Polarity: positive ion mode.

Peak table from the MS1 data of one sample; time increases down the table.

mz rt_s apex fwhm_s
101.075 799 1.9e1 15
223.995 799 1.7e1 4
492.284 799 1.5e1 4
1023.437 799 1.5e1 5
263.244 799 2.8e1 8
125.970 799 9.7e0 7
155.008 799 9.1e0 4
292.625 799 8.4e0 3
448.262 800 5.5e1 20
111.522 800 3.8e1 7
110.018 800 2.5e1 8
526.435 800 2.4e1 9
987.498 800 1.6e1 3
158.970 800 1.5e1 7
1019.457 800 1.3e1 4
291.111 800 1.1e1 6
102.098 800 9.1e0 4
271.100 801 3.1e1 15
542.192 801 1.3e1 4
443.340 801 1.2e1 4
531.291 801 8.1e0 5
511.234 802 3.6e1 6
435.254 802 3.1e1 7
1021.445 802 2.5e1 7
142.993 802 1.6e1 3
100.016 802 1.2e1 10
541.187 802 4.4e1 7
536.194 802 2.7e1 5
304.977 802 2.4e1 11
336.333 802 1.4e1 7
100.013 803 1.5e1 8
987.539 803 1.5e1 10
141.957 803 2.9e1 5
270.599 803 1.5e1 3
967.558 803 1.0e1 5
482.420 804 2.0e1 5
241.891 804 1.7e1 3
117.966 804 1.4e1 8
521.231 804 8.1e0 7
140.995 805 2.3e1 5
243.896 805 2.2e1 8
512.232 805 1.4e1 3
245.888 805 1.1e1 4
290.619 806 3.8e1 5
491.176 806 2.3e1 4
541.195 806 5.3e1 11
338.285 806 2.8e1 8
182.969 806 2.7e1 6
484.275 807 2.7e1 6
966.565 807 2.5e1 4
449.267 807 1.6e1 3
482.405 807 1.4e1 6
125.980 807 1.2e1 4
491.281 808 3.5e1 5
223.989 808 1.7e1 5
241.888 808 1.6e1 2
947.513 808 8.1e0 6
917.500 808 3.2e1 8
639.139 808 2.3e1 7
580.207 808 1.6e1 7
156.992 808 1.2e1 7
521.224 808 9.4e0 4
537.199 810 3.3e1 5
966.539 810 2.6e1 7
336.337 810 1.8e1 4
113.021 810 2.5e1 5
115.969 810 2.4e1 11
304.982 811 2.4e1 4
102.096 811 1.2e1 4
291.113 812 1.4e1 6
272.092 812 9.1e0 3
137.970 812 1.1e1 3
541.204 813 3.7e1 4
110.020 813 2.3e1 5
511.739 813 1.2e1 5
247.064 813 1.0e1 4
263.241 814 3.0e1 10
269.103 814 1.0e1 6
145.963 815 2.2e1 8
491.274 815 3.5e1 4
540.193 815 3.3e1 9
292.611 815 8.1e0 3
473.281 816 2.9e1 10
154.969 816 1.8e1 3
457.235 816 1.5e1 6
111.523 816 5.0e1 25
302.986 816 5.0e1 6
271.103 816 2.8e1 7
113.966 816 2.2e1 3
291.614 816 2.0e1 8
141.970 817 5.1e1 3
435.250 817 2.1e1 4
270.595 817 1.6e1 3
102.129 817 9.1e0 2
466.276 817 5.8e1 9
541.195 817 4.3e1 6
338.277 817 2.2e1 4
438.398 817 1.0e1 4
484.286 818 1.9e1 4
534.287 819 2.5e1 5
115.970 819 2.1e1 5
100.014 819 1.7e1 11
489.234 819 9.1e0 3
113.018 820 2.6e1 10
117.965 820 1.3e1 6
291.118 820 1.1e1 4
640.121 820 8.5e0 6
184.987 820 4.7e1 5
270.601 820 1.6e1 4
399.310 820 1.5e1 4
101.012 821 1.4e1 18
313.906 821 1.3e1 4
110.022 822 2.3e1 11
154.975 822 1.6e1 3
319.309 822 9.1e0 5
111.984 822 8.7e0 6
491.179 822 2.6e1 4
484.296 822 1.0e1 3
113.021 823 3.1e1 3
143.966 824 4.8e1 11
158.965 824 1.5e1 5
182.971 825 4.0e1 7
141.988 825 3.8e1 8
100.015 825 2.0e1 6
241.892 825 1.6e1 5
145.963 826 2.0e1 4
113.970 826 1.9e1 3
795.537 826 1.0e1 7
102.130 826 9.1e0 10
112.520 826 3.3e1 44
524.371 826 2.7e1 3
100.012 826 1.8e1 9
142.997 826 1.7e1 12
245.891 827 1.9e1 7
702.544 827 1.0e1 3
338.347 828 8.1e0 4
223.993 828 2.0e1 10
101.511 828 1.1e1 7
256.918 828 1.0e1 5
114.020 828 9.1e0 8
165.992 829 2.0e1 10
337.277 829 4.4e1 4
364.342 829 1.5e1 4
141.000 830 3.6e1 7
182.967 830 3.4e1 4
115.968 830 2.6e1 17
284.916 830 2.0e1 13
422.395 830 1.2e1 3
145.957 831 2.3e1 5
243.891 831 4.2e1 14
363.322 831 1.4e1 2
113.019 832 2.9e1 10
496.411 832 1.7e1 8
746.575 832 1.1e1 2
280.267 832 8.1e0 3
417.248 832 4.4e1 10
408.370 832 1.8e1 4
144.987 832 1.7e1 4
113.972 832 1.6e1 5
399.317 832 1.2e1 7
184.990 833 6.0e1 30
141.964 833 3.8e1 3
110.023 833 1.9e1 11
112.520 834 2.8e1 40
100.016 835 2.3e1 10
385.297 835 1.6e1 3
245.882 835 1.6e1 5
125.980 837 1.1e1 5
102.135 837 9.1e0 3
101.510 837 1.5e1 4
182.970 838 4.3e1 6
141.961 838 2.6e1 5
138.976 838 1.5e1 8
137.970 838 1.5e1 4
614.497 838 1.8e1 7
186.988 839 3.3e1 9
284.920 839 2.7e1 3
110.021 839 1.7e1 20
570.464 839 1.5e1 5
271.094 839 1.5e1 3
575.413 840 1.1e1 3
578.193 841 2.1e1 3
223.999 841 1.8e1 4
965.546 842 3.0e1 3
142.995 843 1.5e1 3
540.191 843 4.3e1 4
165.992 843 2.1e1 5
512.236 843 1.0e1 4
313.267 844 1.2e1 4
114.018 844 8.8e0 4
337.276 844 3.5e1 8
313.913 844 1.4e1 6
641.115 844 1.3e1 3
156.995 844 1.1e1 3
125.969 844 1.0e1 5
542.208 845 1.4e1 3
137.968 845 1.2e1 3
100.014 845 2.1e1 9
790.607 845 1.3e1 5
917.497 845 1.2e1 5
